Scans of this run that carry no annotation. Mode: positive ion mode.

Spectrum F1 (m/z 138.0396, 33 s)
strong (>30%): 56.965 84.960 133.035
medium (5-30%): 97.991 102.970 115.024
weak (<5%): 84.081 100.024 128.951

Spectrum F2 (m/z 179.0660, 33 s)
strong (>30%): 161.029
medium (5-30%): 133.034 151.045 156.050

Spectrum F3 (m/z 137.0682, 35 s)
strong (>30%): 62.982 104.992 137.069
medium (5-30%): 88.997 96.922
weak (<5%): 119.008

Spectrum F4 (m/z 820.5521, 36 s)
strong (>30%): 96.922 112.896 114.893
medium (5-30%): 98.919 116.891 272.794 274.791 288.769 290.765
weak (<5%): 286.771

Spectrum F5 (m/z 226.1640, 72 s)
strong (>30%): 184.947 197.013
medium (5-30%): 95.086 152.986 164.985 207.055 208.058 209.013
weak (<5%): 71.049 81.070

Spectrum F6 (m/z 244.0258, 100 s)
strong (>30%): 221.010
medium (5-30%): 158.981 164.984 191.000 202.971 203.000

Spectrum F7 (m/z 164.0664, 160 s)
strong (>30%): 100.024 118.035
medium (5-30%): 82.014 105.033 115.087 121.958 123.040 123.955 149.012
weak (<5%): 145.007

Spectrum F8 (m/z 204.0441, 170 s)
strong (>30%): 145.008 163.018 181.029
medium (5-30%): 121.958 151.018
weak (<5%): 133.007

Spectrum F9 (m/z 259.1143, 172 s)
strong (>30%): 149.012 184.989 259.115
medium (5-30%): 131.001 166.978 167.023 177.007 223.049
weak (<5%): 195.017 202.999

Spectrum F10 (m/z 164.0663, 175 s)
strong (>30%): 100.024 118.035
medium (5-30%): 82.014 105.033 115.087 121.958 123.040 123.955 141.051 149.012

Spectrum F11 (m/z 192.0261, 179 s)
strong (>30%): 192.026
medium (5-30%): 105.963 128.019 146.060 149.953
weak (<5%): 107.960 133.065 148.037 151.001 167.963

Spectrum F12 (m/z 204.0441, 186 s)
strong (>30%): 145.007 163.018 181.029
medium (5-30%): 121.958 151.018
weak (<5%): 139.982

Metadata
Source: Varecia variegata
Instrument: Q Exactive
Method: LC-MS/MS, Q Exactive, DDA
Extract: 50% methanol
Material: feces
Study: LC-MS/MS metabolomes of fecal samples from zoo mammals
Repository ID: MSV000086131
